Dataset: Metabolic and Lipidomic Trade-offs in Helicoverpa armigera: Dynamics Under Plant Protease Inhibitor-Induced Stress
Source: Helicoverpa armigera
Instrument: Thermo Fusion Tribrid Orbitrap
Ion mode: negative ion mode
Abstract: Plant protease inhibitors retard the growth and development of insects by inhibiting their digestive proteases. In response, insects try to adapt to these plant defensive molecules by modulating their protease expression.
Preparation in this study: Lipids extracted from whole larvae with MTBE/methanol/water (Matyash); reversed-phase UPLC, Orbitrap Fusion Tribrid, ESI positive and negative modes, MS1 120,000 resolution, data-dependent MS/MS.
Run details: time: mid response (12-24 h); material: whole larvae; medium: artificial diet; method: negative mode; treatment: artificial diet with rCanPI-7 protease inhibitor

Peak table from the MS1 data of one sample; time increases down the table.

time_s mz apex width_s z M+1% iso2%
850 496.9490 9.3e3 25 - - -
850 736.6826 9.1e3 13 1 63 -
852 432.8651 5.5e4 61 - - -
852 377.2728 4.1e4 101 - - -
852 434.8622 3.7e4 63 - - -
852 265.9507 1.9e4 66 - - -
852 323.9092 1.3e4 29 - - -
852 558.8115 1.1e4 11 - - -
852 657.5961 9.0e3 19 - - -
853 364.8776 4.4e4 59 - - -
853 296.8902 4.1e4 57 - - -
853 317.9512 3.7e4 69 - - -
853 367.9064 2.8e4 72 - - -
853 366.8747 2.7e4 65 - - -
853 492.8208 1.1e4 52 - - -
853 422.8365 1.1e4 56 - - -
853 1133.6841 9.8e3 11 - - -
853 354.8489 9.8e3 24 - - -
853 394.9712 9.5e3 66 - - -
853 342.9692 8.9e3 59 - - -
855 333.9380 2.9e4 63 - - -
855 298.8873 2.7e4 63 - - -
855 228.9028 1.8e4 54 - - -
855 738.6982 1.1e4 12 - - -
856 371.9009 1.2e4 81 - - -
856 462.9590 9.1e3 61 - - -
857 257.0518 3.3e4 54 - - -
857 303.0572 2.0e4 53 - - -
857 750.6979 1.2e4 8 1 71 -
857 367.0517 9.9e3 69 - - -
860 923.7337 9.9e3 8 - - -
862 891.7111 1.6e4 12 - - -
863 862.6840 9.4e3 9 - - -
869 306.9189 4.4e4 6 - - -
870 374.9062 2.2e4 5 - - -
870 510.8811 9.6e3 3 - - -
870 238.9315 2.3e4 8 - - -
870 308.9160 1.6e4 5 - - -
871 299.0988 5.4e4 144 - - -
871 442.8937 1.7e4 8 - - -
880 920.7465 1.9e4 12 1 34 -
882 925.7504 9.3e3 10 1 75 -
882 919.7430 3.2e4 13 - - -
883 933.7587 9.8e3 8 - - -
886 934.7626 8.9e3 8 - - -
890 948.7778 4.9e4 14 - - -
892 947.7745 8.3e4 14 - - -
893 949.7819 1.7e4 14 - - -
895 927.7662 9.5e3 11 1 79 -
898 931.7799 1.2e4 10 - - -
900 961.7902 1.7e4 14 1 77 -
909 990.8250 1.5e4 14 - - -
910 959.8107 1.2e4 13 - - -
911 989.8214 2.2e4 14 - - -
917 888.6706 2.1e4 41 1 51 -
918 1003.8370 3.7e4 11 1 71 25
919 345.1045 4.1e4 58 - - -
921 1017.8522 9.2e3 9 - - -
924 329.2339 1.0e4 131 - - -
930 326.9844 1.3e4 146 - - -
932 916.6930 1.1e4 40 - - -
934 982.6742 1.9e4 33 1 54 -
935 914.6865 5.7e4 41 1 57 -
935 255.2333 1.5e4 172 1 19 -
935 255.1605 1.0e4 113 - - -
936 367.0522 1.1e4 76 - - -
937 312.9733 1.1e4 79 - - -
946 387.1517 9.4e3 51 - - -
950 338.1978 5.7e4 100 - - -
950 300.8849 1.0e4 60 - - -
953 364.8784 7.9e4 114 - - -
953 366.8755 5.5e4 115 - - -
953 361.1638 4.6e4 140 - - -
953 230.9004 1.9e4 120 - - -
955 285.2076 1.4e4 152 - - -
955 357.0937 1.0e4 72 - - -
957 359.0990 1.4e4 150 - - -
957 268.9834 1.0e4 98 - - -
961 269.1400 9.8e3 71 - - -
961 257.1761 9.7e3 147 - - -
962 342.9699 1.3e4 127 - - -
962 378.9189 1.1e4 80 - - -
962 376.9112 9.2e3 70 - - -
964 422.8374 2.5e4 104 - - -
964 288.8592 1.7e4 107 - - -
966 434.8632 7.4e4 113 - - -
966 424.8344 2.5e4 101 - - -
966 473.2837 9.6e3 68 - - -
968 752.7469 1.2e4 82 - - -
969 598.9357 1.7e4 123 - - -
969 354.8496 1.6e4 79 - - -
969 356.8468 1.6e4 89 - - -
969 550.7809 1.5e4 95 - - -
971 298.8879 5.2e4 117 - - -
971 228.9033 2.9e4 114 - - -
971 888.7220 9.5e3 57 - - -
973 240.9292 4.8e4 133 - - -
973 446.9067 1.1e4 84 - - -
973 295.1920 1.0e4 23 - - -
975 311.1693 1.9e4 131 - - -
977 504.8476 1.6e4 113 - - -
977 548.7839 1.2e4 98 - - -
978 409.3121 2.2e4 115 1 38 -
978 339.2008 2.1e4 138 - - -
978 261.1348 1.5e4 154 - - -
978 494.8189 1.4e4 105 - - -
978 420.2513 1.3e4 133 - - -
978 565.1270 1.1e4 107 - - -
978 310.1745 9.1e3 84 - - -
980 694.7883 4.8e4 95 - - -
982 898.7512 2.7e4 91 - - -
982 323.9099 1.9e4 119 - - -
982 236.1057 1.8e4 96 - - -
982 616.7713 1.5e4 95 - - -
982 562.8063 1.4e4 104 - - -
982 315.2547 1.2e4 112 - - -
982 449.8563 1.1e4 98 - - -
984 296.8908 7.0e4 122 - - -
984 626.8004 4.9e4 104 - - -
984 492.8220 3.4e4 107 - - -
984 429.1515 2.0e4 126 - - -
984 820.7347 1.2e4 86 - - -
984 721.8075 1.1e4 91 - - -
984 723.8045 1.1e4 52 - - -
985 558.8127 4.6e4 107 - - -
985 581.5280 3.9e4 106 - - -
985 459.8852 3.4e4 110 - - -
985 377.0865 2.1e4 124 - - -
985 966.7386 1.9e4 93 - - -
985 394.9720 1.5e4 132 - - -
985 390.8815 9.7e3 109 - - -
987 842.7893 6.2e4 97 - - -
987 379.2694 3.6e4 127 1 25 -
987 832.7604 3.0e4 93 - - -
987 900.7481 2.7e4 86 - - -
987 766.7697 1.3e4 84 - - -
989 637.5911 2.0e4 89 - - -
989 618.7686 1.8e4 73 - - -
989 630.7942 1.6e4 93 - - -
989 461.8822 1.5e4 105 - - -
989 328.1692 1.5e4 66 - - -
989 707.8175 1.2e4 90 - - -
991 560.8097 4.3e4 105 - - -
991 762.7758 3.9e4 93 - - -
991 325.1849 1.9e4 124 - - -
991 572.8350 1.9e4 97 - - -
991 410.9579 1.6e4 121 - - -
991 708.8109 1.6e4 95 - - -
991 653.8197 1.4e4 91 - - -
991 597.8574 1.3e4 107 - - -
991 688.7535 1.1e4 73 - - -
991 1026.6945 9.7e3 20 - - -
991 516.8277 9.6e3 71 - - -
993 908.7799 5.8e4 99 - - -
993 609.5592 5.1e4 109 - - -
993 585.8319 1.5e4 89 - - -
993 1034.7263 1.4e4 70 - - -
994 840.7923 7.9e4 99 - - -
994 764.7728 4.4e4 91 - - -
994 910.7771 3.8e4 100 - - -
994 822.7317 1.5e4 79 - - -
994 890.7192 1.3e4 79 - - -
994 482.7932 1.2e4 64 - - -
994 935.8003 1.1e4 88 - - -
994 426.8312 1.1e4 62 - - -
994 1102.7136 9.5e3 41 - - -
996 663.8484 3.3e4 99 - - -
996 830.7636 3.1e4 91 1 25 -
996 978.7646 2.9e4 99 - - -
996 286.8621 1.6e4 108 - - -
996 734.9106 1.3e4 100 - - -
996 543.8754 9.7e3 59 - - -
996 655.8164 9.2e3 50 - - -
998 377.2736 5.2e4 134 - - -
998 628.7975 5.1e4 93 - - -
998 391.8975 2.6e4 119 - - -
998 686.7564 2.0e4 79 - - -
998 529.8697 1.5e4 104 - - -
998 684.7593 1.5e4 89 - - -
998 444.8991 1.1e4 86 - - -
998 857.7825 8.9e3 48 - - -
1000 595.8605 4.0e4 111 - - -
1000 754.7439 1.6e4 86 - - -
1000 776.7982 1.3e4 88 - - -
1000 749.3412 1.2e4 21 - - -
1002 698.7820 1.6e4 90 - - -
1002 569.8450 1.5e4 104 - - -
1002 836.7766 1.1e4 16 - - -
1003 443.8984 3.5e4 127 - - -
1003 610.5626 2.2e4 105 - - -
1003 265.1486 2.0e4 113 - - -
1003 517.8439 1.6e4 104 - - -
1003 665.8454 1.5e4 91 - - -
1003 311.2024 1.4e4 88 - - -
1003 834.7576 1.0e4 86 - - -
1003 1181.7296 1.0e4 32 - - -
1003 1040.7390 9.7e3 13 - - -
1003 898.3240 9.2e3 25 - - -
1005 375.9108 2.3e4 122 - - -
1005 968.7357 2.0e4 84 - - -
